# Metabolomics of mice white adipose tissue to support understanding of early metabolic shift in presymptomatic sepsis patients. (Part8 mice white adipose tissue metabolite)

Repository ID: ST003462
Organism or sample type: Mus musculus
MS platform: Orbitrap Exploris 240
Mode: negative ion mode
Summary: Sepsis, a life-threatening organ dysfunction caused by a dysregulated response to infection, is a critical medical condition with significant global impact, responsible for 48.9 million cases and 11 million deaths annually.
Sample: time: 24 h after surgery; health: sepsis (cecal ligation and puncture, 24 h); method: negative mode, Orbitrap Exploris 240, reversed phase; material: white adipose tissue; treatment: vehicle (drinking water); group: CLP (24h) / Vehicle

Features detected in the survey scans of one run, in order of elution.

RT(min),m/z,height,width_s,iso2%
5.79,402.979,6.4e4,3,-
5.79,719.851,6.3e4,3,-
5.79,489.136,6.1e4,2,-
5.79,341.981,5.9e4,3,-
5.79,505.288,5.7e4,3,-
5.80,272.023,4.2e5,3,-
5.80,543.108,3.5e5,3,34
5.80,317.020,3.4e5,4,-
5.80,281.099,3.3e5,3,-
5.80,726.242,2.8e5,3,-
5.80,454.220,2.0e5,3,-
5.80,445.200,1.7e5,3,-
5.80,244.100,1.7e5,3,-
5.80,417.953,1.6e5,3,-
5.80,157.872,1.4e5,24,-
5.80,350.172,1.4e5,3,-
5.80,146.082,1.3e5,3,-
5.80,313.026,1.1e5,3,-
5.80,386.016,1.1e5,4,-
5.80,366.982,9.9e4,3,-
5.80,329.998,8.9e4,4,-
5.80,318.113,7.8e4,3,-
5.80,589.285,7.8e4,3,-
5.80,335.019,7.5e4,4,-
5.80,269.020,7.1e4,3,-
5.80,306.078,6.5e4,3,-
5.80,347.970,6.5e4,3,-
5.80,335.034,6.4e4,2,-
5.80,353.967,6.2e4,3,-
5.80,497.260,6.1e4,3,-
5.80,407.924,6.0e4,3,-
5.80,306.004,5.8e4,3,-
5.81,466.223,2.6e5,3,-
5.81,155.874,1.9e5,25,-
5.81,377.183,1.7e5,3,-
5.81,380.031,1.7e5,4,-
5.81,519.135,1.6e5,3,-
5.81,370.002,1.3e5,3,-
5.81,555.111,1.2e5,3,-
5.81,331.141,1.0e5,3,-
